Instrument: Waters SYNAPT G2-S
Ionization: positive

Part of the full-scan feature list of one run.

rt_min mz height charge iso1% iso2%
9.00 663.3145 4.7e3 - - -
9.00 545.4019 4.1e3 - - -
9.00 830.5016 2.9e3 - - -
9.00 822.5245 2.1e3 - - -
9.06 646.4072 2.1e4 - - -
9.06 702.3970 6.7e3 - - -
9.06 587.5478 6.5e3 1 45 -
9.06 708.4120 5.6e3 - - -
9.06 785.5138 2.9e3 1 64 -
9.15 524.3720 6.6e6 - - -
9.15 506.3608 1.8e5 - - -
9.15 464.3137 1.3e5 - - -
9.15 341.3050 1.0e5 - - -
9.15 104.1072 5.0e4 - - -
9.15 750.4589 2.9e3 - - -
9.21 303.2314 1.1e4 - - -
9.21 770.4590 7.3e3 - - -
9.21 622.3709 7.1e3 - - -
9.21 623.3761 4.7e3 - - -
9.21 661.4226 4.2e3 - - -
9.21 840.5654 2.9e3 - - -
9.27 650.4392 3.3e5 - - -
9.27 672.4211 1.4e5 - - -
9.27 662.4389 3.2e4 1 37 -
9.27 678.4333 2.3e4 1 43 -
9.27 664.4181 1.5e4 - - -
9.27 684.4209 1.4e4 - - -
9.27 630.3738 9.1e3 - - -
9.27 700.4144 8.8e3 - - -
9.27 846.5102 8.7e3 1 48 -
9.27 784.4747 7.6e3 1 60 -
9.27 844.4938 6.4e3 1 42 -
9.27 842.4802 4.6e3 - - -
9.27 691.3673 3.7e3 - - -
9.35 622.4070 1.2e5 - - -
9.35 644.3895 7.0e4 - - -
9.35 311.2554 3.4e4 - - -
9.35 686.4375 2.3e4 1 45 -
9.35 718.4607 1.9e4 1 43 27
9.35 690.4330 1.4e4 1 39 -
9.35 704.4127 1.3e4 - - -
9.35 636.4214 1.2e4 - - -
9.35 676.4530 1.2e4 - - -
9.35 834.5266 9.2e3 1 51 -
9.35 680.4483 7.5e3 - - -
9.35 832.5310 6.5e3 - - -
9.35 706.4618 5.3e3 - - -
9.35 703.4355 3.5e3 - - -
9.42 815.6996 2.8e5 1 49 12
9.42 812.5047 2.4e5 1 41 13
9.42 744.4784 9.7e4 - - -
9.42 788.6154 9.6e4 1 43 17
9.42 785.6526 8.7e4 1 49 -
9.42 814.6311 7.8e4 1 48 17
9.42 758.5687 7.4e4 1 45 -
9.42 787.6676 7.0e4 1 45 13
9.42 786.5998 6.5e4 - - -
9.42 760.5833 5.5e4 1 42 -
9.42 744.5528 4.9e4 1 43 -
9.42 716.4469 4.5e4 1 35 -
9.42 844.5292 4.3e4 1 43 -
9.42 811.6674 4.1e4 1 46 -
9.42 627.5338 3.9e4 - - -
9.42 840.6470 3.8e4 1 51 16
9.42 269.2261 3.8e4 - - -
9.42 801.6836 3.7e4 1 51 19
9.42 813.6833 3.5e4 1 50 -
9.42 770.5627 3.2e4 1 35 -
9.42 807.5703 2.8e4 - - -
9.42 834.5974 2.8e4 1 49 -
9.42 694.4639 2.6e4 1 44 -
9.42 688.4515 2.2e4 - - -
9.42 826.5693 2.2e4 1 43 -
9.42 830.5161 2.1e4 1 33 23
9.42 762.5983 2.1e4 1 42 -
9.42 726.4303 1.8e4 - - -
9.42 772.4740 1.7e4 - - -
9.42 756.4788 1.7e4 1 46 -
9.42 808.5119 1.6e4 1 43 -
9.42 603.5335 1.6e4 1 42 -
9.42 794.5649 1.5e4 1 41 -
9.42 822.5448 1.5e4 1 42 -
9.42 658.4028 1.4e4 - - -
9.42 704.4482 1.4e4 - - -
9.42 256.2633 1.4e4 - - -
9.42 682.4043 1.3e4 - - -
9.42 698.4350 1.2e4 - - -
9.42 496.3389 1.2e4 - - -
9.42 756.5515 1.2e4 1 43 -
9.42 820.5249 1.2e4 1 79 -
9.42 826.4855 1.1e4 1 44 -
9.42 710.4358 9.1e3 - - -
9.42 735.4404 8.4e3 - - -
9.42 355.2815 8.2e3 - - -
9.42 664.5172 8.1e3 1 65 -
9.42 629.5444 7.6e3 - - -
9.42 728.4451 7.2e3 - - -
9.42 740.4460 7.0e3 - - -
9.42 836.4947 6.6e3 - - -
9.42 802.4864 6.5e3 1 42 -
9.42 829.7154 6.0e3 1 60 -
9.42 734.5680 5.7e3 - - -
9.42 703.5743 5.5e3 1 59 -
9.42 751.5255 5.1e3 - - -
9.42 738.5046 4.9e3 1 55 -
9.42 655.5660 4.7e3 - - -
9.42 820.5826 4.3e3 - - -
9.42 735.3919 4.0e3 - - -
9.42 752.5565 4.0e3 - - -
9.42 831.5108 3.9e3 - - -
9.42 650.6422 3.7e3 - - -
9.42 577.5164 3.7e3 - - -
9.42 800.6144 3.7e3 - - -
9.50 700.4523 5.2e5 - - -
9.50 810.5979 1.6e5 1 42 20
9.50 837.6813 1.4e5 1 48 14
9.50 782.5671 1.1e5 1 43 -
9.50 759.6368 1.1e5 1 45 12
9.50 780.5512 1.0e5 1 45 -
9.50 808.5799 9.3e4 1 45 -
9.50 836.6130 9.2e4 1 48 19
9.50 781.6187 6.7e4 1 47 -
9.50 807.6340 5.1e4 1 51 -
9.50 784.5815 4.8e4 1 40 -
9.50 804.5494 4.5e4 1 50 -
9.50 696.4210 4.5e4 - - -
9.50 809.6488 3.9e4 1 46 -
9.50 832.5802 3.9e4 1 48 -
9.50 796.5838 2.9e4 1 73 -
9.50 774.4900 2.5e4 - - -
9.50 829.5516 2.3e4 - - -
9.50 823.6659 2.0e4 - - -
9.50 772.5836 2.0e4 1 50 -
9.50 798.5304 2.0e4 - - -
9.50 833.6492 2.0e4 1 56 -
9.50 828.5015 1.9e4 1 37 -
9.50 835.6645 1.8e4 - - -
9.50 824.5546 1.6e4 - - -
9.50 760.4731 1.4e4 - - -
9.50 846.6339 1.4e4 1 56 -
9.50 824.5036 1.3e4 - - -
9.50 796.4727 1.3e4 - - -
9.50 786.4951 1.2e4 1 60 -
9.50 842.5179 1.2e4 1 37 -
9.50 806.5111 1.1e4 1 44 -
9.50 752.4469 1.1e4 - - -
9.50 838.5166 9.5e3 - - -
9.50 770.4959 8.8e3 - - -
9.50 754.4641 8.7e3 - - -
9.50 823.6059 8.6e3 - - -
9.50 816.5428 8.1e3 - - -
9.50 825.6597 8.0e3 - - -
9.50 848.5104 7.8e3 - - -
9.50 788.5126 7.7e3 - - -
9.50 778.5374 6.6e3 - - -
9.50 818.5690 6.5e3 - - -
9.50 804.5012 6.0e3 - - -
9.50 732.4790 6.0e3 - - -
9.50 766.4618 6.0e3 - - -
9.50 822.5969 5.6e3 - - -
9.50 762.5013 5.3e3 - - -
9.50 693.4539 5.3e3 - - -
9.50 631.5642 4.6e3 - - -
9.50 749.5090 4.5e3 - - -
9.50 743.4647 4.4e3 - - -
9.50 236.1675 4.4e3 - - -
9.50 806.6088 3.8e3 - - -
9.50 731.6054 3.8e3 - - -
9.50 732.5521 3.1e3 - - -
9.50 776.5577 3.0e3 - - -
9.56 846.5463 6.7e4 1 47 -
9.56 848.5596 4.7e4 1 43 -
9.56 282.2789 3.7e4 - - -
9.56 704.4852 2.1e4 - - -
9.56 726.4677 1.5e4 - - -
9.56 399.3478 8.0e3 2 54 -
9.56 264.2684 7.0e3 - - -
9.65 552.4018 5.7e4 1 30 -
9.65 457.3286 1.5e4 - - -
9.65 170.0964 6.9e3 - - -
9.65 842.5530 4.9e3 - - -
9.65 752.6322 2.8e3 - - -
9.71 563.4429 2.0e5 1 35 -
9.71 579.4168 9.1e4 1 38 14
9.71 844.5165 3.5e4 - - -
9.71 746.5675 3.2e4 1 44 -
9.71 796.5166 3.2e4 1 52 -
9.71 523.4497 2.1e4 1 42 -
9.71 818.4921 2.1e4 - - -
9.71 267.2104 2.1e4 1 24 -
9.71 820.5106 1.7e4 - - -
9.71 746.4915 1.6e4 - - -
9.71 794.4937 1.4e4 - - -
9.71 736.4516 1.2e4 1 54 -
9.71 605.5485 7.7e3 1 46 -
9.71 784.5119 7.4e3 - - -
9.71 714.4671 5.6e3 - - -
9.71 384.3242 5.0e3 - - -
9.71 285.2212 3.7e3 - - -
9.71 783.4996 3.6e3 - - -
